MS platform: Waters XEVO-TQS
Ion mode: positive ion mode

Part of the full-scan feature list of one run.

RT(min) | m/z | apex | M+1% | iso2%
2.48 | 183.736 | 3.8e7 | - | -
2.48 | 184.184 | 3.7e7 | - | -
2.48 | 204.607 | 3.7e7 | - | -
2.48 | 181.623 | 3.7e7 | - | -
2.48 | 181.559 | 3.6e7 | - | -
2.48 | 182.263 | 3.4e7 | - | -
2.48 | 183.672 | 3.4e7 | - | -
2.48 | 206.975 | 3.3e7 | - | -
2.48 | 183.608 | 3.2e7 | - | -
2.48 | 184.248 | 3.0e7 | - | -
2.48 | 222.916 | 2.9e7 | - | -
2.48 | 183.096 | 2.8e7 | - | -
2.48 | 167.026 | 2.7e7 | - | -
2.48 | 222.788 | 2.7e7 | - | -
2.48 | 222.852 | 2.7e7 | - | -
2.48 | 223.044 | 2.7e7 | - | -
2.48 | 223.108 | 2.6e7 | - | -
2.48 | 183.544 | 2.6e7 | - | -
2.48 | 166.834 | 2.6e7 | - | -
2.48 | 183.032 | 2.6e7 | - | -
2.48 | 166.642 | 2.5e7 | - | -
2.48 | 167.474 | 2.5e7 | - | -
2.48 | 223.172 | 2.5e7 | - | -
2.48 | 168.307 | 2.5e7 | - | -
2.48 | 154.990 | 2.5e7 | - | -
2.48 | 181.495 | 2.4e7 | - | -
2.48 | 321.888 | 2.4e7 | - | -
2.48 | 182.776 | 2.4e7 | - | -
2.48 | 321.824 | 2.4e7 | - | -
2.48 | 167.218 | 2.4e7 | - | -
2.48 | 185.785 | 2.3e7 | - | -
2.48 | 154.798 | 2.3e7 | - | -
2.48 | 222.660 | 2.3e7 | - | -
2.48 | 223.237 | 2.3e7 | - | -
2.48 | 182.327 | 2.3e7 | - | -
2.48 | 185.913 | 2.3e7 | - | -
2.48 | 186.041 | 2.2e7 | - | -
2.48 | 185.849 | 2.2e7 | - | -
2.48 | 185.721 | 2.2e7 | - | -
2.48 | 186.105 | 2.2e7 | - | -
2.48 | 186.169 | 2.2e7 | - | -
2.48 | 154.670 | 2.1e7 | - | -
2.48 | 185.144 | 2.1e7 | - | -
2.48 | 207.936 | 2.1e7 | - | -
2.48 | 184.888 | 2.0e7 | - | -
2.48 | 145.067 | 2.0e7 | - | -
2.48 | 322.144 | 2.0e7 | - | -
2.48 | 182.584 | 1.9e7 | - | -
2.48 | 154.606 | 1.9e7 | - | -
2.48 | 207.808 | 1.9e7 | - | -
2.48 | 321.632 | 1.9e7 | - | -
2.48 | 186.233 | 1.9e7 | - | -
2.48 | 225.093 | 1.8e7 | - | -
2.48 | 224.773 | 1.8e7 | - | -
2.48 | 225.029 | 1.8e7 | - | -
2.48 | 321.568 | 1.8e7 | - | -
2.48 | 224.837 | 1.7e7 | - | -
2.48 | 164.850 | 1.7e7 | - | -
2.48 | 323.681 | 1.7e7 | - | -
2.48 | 183.480 | 1.6e7 | - | -
2.48 | 167.282 | 1.6e7 | - | -
2.48 | 166.386 | 1.5e7 | - | -
2.48 | 183.288 | 1.5e7 | - | -
2.48 | 211.137 | 1.5e7 | - | -
2.48 | 224.709 | 1.5e7 | - | -
2.48 | 209.280 | 1.5e7 | - | -
2.48 | 323.617 | 1.5e7 | - | -
2.48 | 322.208 | 1.5e7 | - | -
2.48 | 225.221 | 1.5e7 | - | -
2.48 | 325.537 | 1.5e7 | - | -
2.48 | 346.086 | 1.4e7 | - | -
2.48 | 168.371 | 1.4e7 | - | -
2.48 | 345.702 | 1.4e7 | - | -
2.48 | 185.272 | 1.4e7 | - | -
2.48 | 226.950 | 1.4e7 | - | -
2.48 | 222.532 | 1.4e7 | - | -
2.48 | 345.894 | 1.4e7 | - | -
2.48 | 324.129 | 1.4e7 | - | -
2.48 | 349.863 | 1.4e7 | - | -
2.48 | 345.766 | 1.4e7 | - | -
2.48 | 351.016 | 1.3e7 | - | -
2.48 | 182.391 | 1.3e7 | - | -
2.48 | 347.751 | 1.3e7 | - | -
2.48 | 347.815 | 1.3e7 | - | -
2.48 | 185.529 | 1.3e7 | - | -
2.48 | 323.553 | 1.3e7 | - | -
2.48 | 349.735 | 1.3e7 | - | -
2.48 | 227.142 | 1.3e7 | - | -
2.48 | 81.427 | 1.3e7 | - | -
2.48 | 350.055 | 1.3e7 | - | -
2.48 | 348.071 | 1.3e7 | - | -
2.48 | 349.799 | 1.3e7 | - | -
2.48 | 350.952 | 1.3e7 | - | -
2.48 | 224.581 | 1.3e7 | - | -
2.48 | 350.824 | 1.2e7 | - | -
2.48 | 349.543 | 1.2e7 | - | -
2.48 | 349.991 | 1.2e7 | - | -
2.48 | 347.559 | 1.2e7 | - | -
2.48 | 186.297 | 1.2e7 | - | -
2.48 | 345.574 | 1.2e7 | - | -
2.48 | 349.927 | 1.2e7 | - | -
2.48 | 325.729 | 1.2e7 | - | -
2.48 | 350.567 | 1.1e7 | - | -
2.48 | 280.725 | 1.1e7 | - | -
2.48 | 325.793 | 1.1e7 | - | -
2.48 | 345.510 | 1.1e7 | - | -
2.48 | 280.789 | 1.1e7 | - | -
2.48 | 207.360 | 1.1e7 | - | -
2.48 | 281.045 | 1.1e7 | - | -
2.48 | 167.410 | 1.1e7 | - | -
2.48 | 165.298 | 1.0e7 | - | -
2.48 | 227.974 | 1.0e7 | - | -
2.48 | 350.119 | 1.0e7 | - | -
2.48 | 120.226 | 1.0e7 | - | -
2.48 | 226.630 | 1.0e7 | - | -
2.48 | 346.150 | 1.0e7 | - | -
2.48 | 227.846 | 9.6e6 | - | -
2.48 | 336.932 | 9.4e6 | - | -
2.48 | 209.728 | 9.0e6 | - | -
2.53 | 164.145 | 1.3e8 | - | -
2.53 | 165.810 | 7.8e7 | - | -
2.53 | 165.746 | 7.5e7 | - | -
2.53 | 168.243 | 4.0e7 | - | -
2.53 | 167.154 | 2.7e7 | - | -
2.53 | 222.980 | 2.7e7 | - | -
2.53 | 182.840 | 2.7e7 | - | -
2.53 | 183.160 | 2.4e7 | - | -
2.53 | 183.224 | 2.3e7 | - | -
2.53 | 185.016 | 2.1e7 | - | -
2.53 | 206.591 | 2.0e7 | - | -
2.53 | 184.760 | 1.9e7 | - | -
2.53 | 185.657 | 1.9e7 | - | -
2.53 | 208.064 | 1.9e7 | - | -
2.53 | 182.520 | 1.7e7 | - | -
2.53 | 222.596 | 1.6e7 | - | -
2.53 | 224.965 | 1.6e7 | - | -
2.53 | 323.873 | 1.5e7 | - | -
2.53 | 162.737 | 1.5e7 | - | -
2.53 | 348.007 | 1.5e7 | - | -
2.53 | 347.943 | 1.4e7 | - | -
2.53 | 211.009 | 1.4e7 | - | -
2.53 | 350.888 | 1.4e7 | - | -
2.53 | 211.073 | 1.4e7 | - | -
2.53 | 162.673 | 1.4e7 | - | -
2.53 | 226.886 | 1.4e7 | - | -
2.53 | 345.958 | 1.3e7 | - | -
2.53 | 205.375 | 1.3e7 | - | -
2.53 | 347.687 | 1.2e7 | - | -
2.53 | 345.638 | 1.2e7 | - | -
2.53 | 280.917 | 1.2e7 | - | -
2.53 | 347.495 | 1.1e7 | - | -
2.53 | 251.853 | 1.1e7 | - | -
2.53 | 210.112 | 1.1e7 | - | -
2.53 | 252.045 | 1.1e7 | - | -
2.53 | 209.792 | 1.1e7 | - | -
2.53 | 280.853 | 1.1e7 | - | -
2.53 | 312.286 | 1.1e7 | - | -
2.53 | 347.431 | 1.1e7 | - | -
2.53 | 187.065 | 1.1e7 | - | -
2.53 | 208.320 | 1.0e7 | - | -
2.53 | 147.115 | 1.0e7 | - | -
2.53 | 350.695 | 9.8e6 | - | -
2.53 | 168.883 | 9.2e6 | - | -
2.53 | 350.503 | 9.2e6 | - | -
2.53 | 119.650 | 9.0e6 | - | -
2.58 | 163.697 | 1.2e8 | - | -
2.58 | 165.682 | 7.3e7 | - | -
2.58 | 168.051 | 5.4e7 | - | -
2.58 | 183.800 | 3.7e7 | - | -
2.58 | 166.962 | 2.8e7 | - | -
2.58 | 154.926 | 2.7e7 | - | -
2.58 | 154.862 | 2.7e7 | - | -
2.58 | 166.706 | 2.5e7 | - | -
2.58 | 208.960 | 2.4e7 | - | -
2.58 | 155.118 | 2.3e7 | - | -
2.58 | 185.080 | 2.1e7 | - | -
2.58 | 208.000 | 2.1e7 | - | -
2.58 | 209.216 | 2.0e7 | - | -
2.58 | 207.872 | 1.9e7 | - | -
2.58 | 155.246 | 1.8e7 | - | -
2.58 | 144.619 | 1.8e7 | - | -
2.58 | 164.978 | 1.8e7 | - | -
2.58 | 323.937 | 1.7e7 | - | -
2.58 | 163.121 | 1.7e7 | - | -
2.58 | 165.042 | 1.7e7 | - | -
2.58 | 208.192 | 1.7e7 | - | -
2.58 | 210.945 | 1.6e7 | - | -
2.58 | 154.542 | 1.6e7 | - | -
2.58 | 210.817 | 1.5e7 | - | -
2.58 | 227.078 | 1.5e7 | - | -
2.58 | 207.616 | 1.5e7 | - | -
2.58 | 211.201 | 1.5e7 | - | -
2.58 | 185.593 | 1.4e7 | - | -
2.58 | 345.830 | 1.4e7 | - | -
2.58 | 210.881 | 1.4e7 | - | -
2.58 | 210.753 | 1.3e7 | - | -
2.58 | 181.431 | 1.3e7 | - | -
2.58 | 349.607 | 1.3e7 | - | -
2.58 | 224.645 | 1.3e7 | - | -
2.58 | 207.552 | 1.3e7 | - | -
2.58 | 209.856 | 1.3e7 | - | -
2.58 | 163.249 | 1.3e7 | - | -
2.58 | 325.985 | 1.3e7 | - | -
2.58 | 325.921 | 1.2e7 | - | -
2.58 | 321.440 | 1.2e7 | - | -
2.58 | 323.489 | 1.2e7 | - | -
2.58 | 326.049 | 1.2e7 | - | -
2.58 | 350.631 | 1.2e7 | - | -
2.58 | 325.857 | 1.2e7 | - | -
2.58 | 251.725 | 1.1e7 | - | -
2.58 | 325.665 | 1.1e7 | - | -
2.58 | 351.080 | 1.0e7 | - | -
2.58 | 324.193 | 1.0e7 | - | -
2.58 | 187.001 | 1.0e7 | - | -
2.58 | 257.935 | 9.7e6 | - | -
2.58 | 252.173 | 9.4e6 | - | -
2.58 | 323.425 | 9.3e6 | - | -
2.58 | 252.237 | 9.0e6 | - | -
2.58 | 104.988 | 8.7e6 | - | -
2.64 | 163.441 | 3.0e7 | - | -
2.64 | 167.090 | 2.7e7 | - | -
2.64 | 182.968 | 2.6e7 | - | -
2.64 | 155.054 | 2.4e7 | - | -
2.64 | 155.182 | 2.4e7 | - | -
2.64 | 322.016 | 2.2e7 | - | -
2.64 | 321.696 | 2.2e7 | - | -
2.64 | 323.745 | 1.6e7 | - | -
2.64 | 324.001 | 1.4e7 | - | -
2.64 | 184.568 | 1.3e7 | - | -
2.64 | 120.098 | 1.2e7 | - | -
2.64 | 280.981 | 1.2e7 | - | -
2.64 | 146.667 | 1.1e7 | - | -
2.64 | 210.689 | 1.1e7 | - | -
2.64 | 281.109 | 1.1e7 | - | -
2.64 | 210.625 | 1.0e7 | - | -
2.64 | 326.113 | 1.0e7 | - | -
2.64 | 251.789 | 1.0e7 | - | -
2.64 | 325.601 | 9.8e6 | - | -
2.64 | 187.129 | 9.1e6 | - | -
2.64 | 203.134 | 8.2e6 | - | -
2.69 | 184.824 | 1.9e7 | - | -
2.69 | 145.195 | 1.9e7 | - | -
2.69 | 324.065 | 1.3e7 | - | -
2.69 | 311.966 | 1.2e7 | - | -
2.69 | 81.747 | 1.2e7 | - | -
2.69 | 169.075 | 9.6e6 | - | -
2.74 | 122.211 | 1.4e7 | - | -
2.74 | 182.456 | 1.2e7 | - | -
2.74 | 81.491 | 1.2e7 | - | -
2.74 | 146.923 | 1.1e7 | - | -
2.74 | 227.910 | 1.0e7 | - | -
2.74 | 225.285 | 1.0e7 | - | -
2.80 | 145.003 | 2.1e7 | - | -
2.80 | 208.128 | 2.0e7 | - | -
2.80 | 185.208 | 1.7e7 | - | -
2.80 | 163.185 | 1.4e7 | - | -
2.85 | 208.256 | 1.4e7 | - | -
2.85 | 159.728 | 1.2e7 | - | -
2.85 | 200.061 | 1.1e7 | - | -
2.85 | 209.920 | 1.1e7 | - | -
2.85 | 123.683 | 1.1e7 | - | -
2.85 | 136.680 | 1.0e7 | - | -
2.90 | 145.259 | 1.6e7 | - | -
2.90 | 200.189 | 1.1e7 | - | -
2.95 | 123.939 | 1.6e7 | - | -
2.95 | 121.762 | 1.4e7 | - | -
2.95 | 225.861 | 1.2e7 | - | -
2.95 | 81.619 | 1.2e7 | - | -
2.95 | 124.323 | 1.1e7 | - | -
2.95 | 252.109 | 1.1e7 | - | -
2.95 | 202.942 | 9.9e6 | - | -
2.95 | 252.173 | 7.9e6 | - | -
3.01 | 124.003 | 1.7e7 | - | -
3.01 | 124.067 | 1.6e7 | - | -
3.01 | 124.259 | 1.2e7 | - | -
3.01 | 226.117 | 1.2e7 | - | -
3.01 | 225.733 | 1.0e7 | - | -
3.01 | 164.529 | 9.1e6 | - | -
3.06 | 200.701 | 1.9e7 | - | -
3.06 | 124.131 | 1.8e7 | - | -
3.06 | 123.747 | 1.4e7 | - | -
3.06 | 159.920 | 1.4e7 | - | -
3.06 | 225.989 | 1.3e7 | - | -
3.06 | 225.797 | 1.3e7 | - | -
3.06 | 159.664 | 1.3e7 | - | -
3.06 | 184.504 | 1.2e7 | - | -
3.06 | 81.811 | 8.5e6 | - | -
3.11 | 122.146 | 1.6e7 | - | -
3.11 | 81.555 | 1.6e7 | - | -
3.11 | 226.053 | 1.3e7 | - | -
3.11 | 198.461 | 1.2e7 | - | -
3.11 | 81.235 | 1.1e7 | - | -
3.11 | 159.600 | 1.0e7 | - | -
3.11 | 204.159 | 9.0e6 | - | -
3.16 | 198.589 | 3.4e7 | - | -
3.16 | 141.930 | 1.9e7 | - | -
3.16 | 123.875 | 1.7e7 | - | -
3.16 | 226.245 | 1.1e7 | - | -
3.16 | 199.933 | 1.1e7 | - | -
3.16 | 183.352 | 1.0e7 | - | -
3.22 | 321.760 | 2.0e7 | - | -
3.22 | 200.637 | 1.8e7 | - | -
3.22 | 124.195 | 1.7e7 | - | -
3.22 | 123.811 | 1.4e7 | - | -
3.22 | 81.363 | 1.3e7 | - | -
3.22 | 225.925 | 1.2e7 | - | -
3.22 | 139.049 | 1.2e7 | - | -
3.22 | 136.872 | 1.2e7 | - | -
3.22 | 137.256 | 1.1e7 | - | -
3.22 | 201.662 | 1.1e7 | - | -
3.22 | 333.219 | 1.0e7 | - | -
3.27 | 201.022 | 2.8e7 | - | -
3.27 | 141.738 | 1.7e7 | - | -
3.27 | 159.856 | 1.3e7 | - | -
3.27 | 159.792 | 1.2e7 | - | -
3.27 | 226.181 | 1.1e7 | - | -
3.27 | 142.314 | 1.1e7 | - | -
3.27 | 136.744 | 1.1e7 | - | -
3.27 | 310.045 | 1.0e7 | - | -
3.27 | 203.070 | 1.0e7 | - | -
3.27 | 160.240 | 9.8e6 | - | -
3.27 | 201.598 | 8.9e6 | - | -
3.27 | 281.173 | 8.9e6 | - | -
3.32 | 199.229 | 4.3e7 | - | -
3.32 | 331.875 | 2.2e7 | - | -
3.32 | 198.525 | 2.2e7 | - | -
3.32 | 142.122 | 2.1e7 | - | -
3.32 | 200.765 | 2.1e7 | - | -
3.32 | 201.214 | 2.1e7 | - | -
3.32 | 141.610 | 1.4e7 | - | -
3.32 | 332.963 | 1.0e7 | - | -
3.32 | 141.545 | 1.0e7 | - | -
3.32 | 323.425 | 1.0e7 | - | -
3.32 | 199.805 | 9.9e6 | - | -
3.32 | 203.838 | 9.5e6 | - | -
3.32 | 332.771 | 8.9e6 | - | -
3.32 | 142.954 | 8.4e6 | - | -
3.37 | 198.973 | 5.4e7 | - | -
3.37 | 199.037 | 5.4e7 | - | -
3.37 | 198.909 | 5.1e7 | - | -
3.37 | 199.165 | 5.1e7 | - | -
3.37 | 200.894 | 2.6e7 | - | -
3.37 | 141.674 | 1.8e7 | - | -
3.37 | 201.278 | 1.6e7 | - | -
3.37 | 200.573 | 1.6e7 | - | -
3.37 | 142.250 | 1.4e7 | - | -
3.37 | 159.984 | 1.2e7 | - | -
3.37 | 280.789 | 1.1e7 | - | -
3.37 | 322.272 | 1.1e7 | - | -
3.37 | 333.027 | 1.0e7 | - | -
3.37 | 332.707 | 9.8e6 | - | -
3.37 | 203.006 | 9.3e6 | - | -
3.37 | 280.533 | 9.2e6 | - | -
3.43 | 158.063 | 7.1e7 | - | -
3.43 | 332.259 | 2.8e7 | - | -
3.43 | 332.003 | 2.7e7 | - | -
3.43 | 332.323 | 2.6e7 | - | -
3.43 | 331.939 | 2.6e7 | - | -
3.43 | 201.086 | 2.5e7 | - | -
3.43 | 200.829 | 2.2e7 | - | -
3.43 | 141.994 | 2.0e7 | - | -
3.43 | 332.579 | 1.9e7 | - | -
3.43 | 331.747 | 1.4e7 | - | -
3.43 | 160.048 | 1.2e7 | - | -
3.43 | 97.881 | 1.2e7 | - | -
3.43 | 324.257 | 8.4e6 | - | -
3.48 | 198.717 | 4.1e7 | - | -
3.48 | 157.551 | 4.1e7 | - | -
3.48 | 199.293 | 3.4e7 | - | -
3.48 | 332.131 | 3.0e7 | - | -
3.48 | 332.067 | 2.8e7 | - | -
3.48 | 332.387 | 2.8e7 | - | -
3.48 | 141.866 | 1.8e7 | - | -
3.48 | 201.918 | 1.6e7 | - | -
3.48 | 202.110 | 1.5e7 | - | -
3.48 | 142.186 | 1.5e7 | - | -
3.48 | 200.125 | 1.3e7 | - | -
3.48 | 160.112 | 1.2e7 | - | -
3.48 | 309.917 | 1.1e7 | - | -
3.48 | 333.155 | 1.1e7 | - | -
3.48 | 138.921 | 1.1e7 | - | -
3.48 | 332.899 | 1.0e7 | - | -
3.48 | 97.753 | 9.7e6 | - | -
3.48 | 200.253 | 9.7e6 | - | -
3.48 | 332.835 | 9.5e6 | - | -
3.53 | 139.625 | 9.0e7 | - | -
3.53 | 199.101 | 5.3e7 | - | -
3.53 | 246.860 | 4.0e7 | - | -
3.53 | 246.988 | 4.0e7 | - | -
3.53 | 246.796 | 3.8e7 | - | -
3.53 | 247.372 | 2.7e7 | - | -
3.53 | 201.150 | 2.3e7 | - | -
3.53 | 199.357 | 2.2e7 | - | -
3.53 | 157.487 | 2.2e7 | - | -
3.53 | 247.436 | 2.0e7 | - | -
3.53 | 246.540 | 1.4e7 | - | -
3.53 | 201.342 | 1.1e7 | - | -
3.53 | 251.981 | 1.0e7 | - | -
3.53 | 280.597 | 8.6e6 | - | -
3.53 | 143.082 | 8.1e6 | - | -
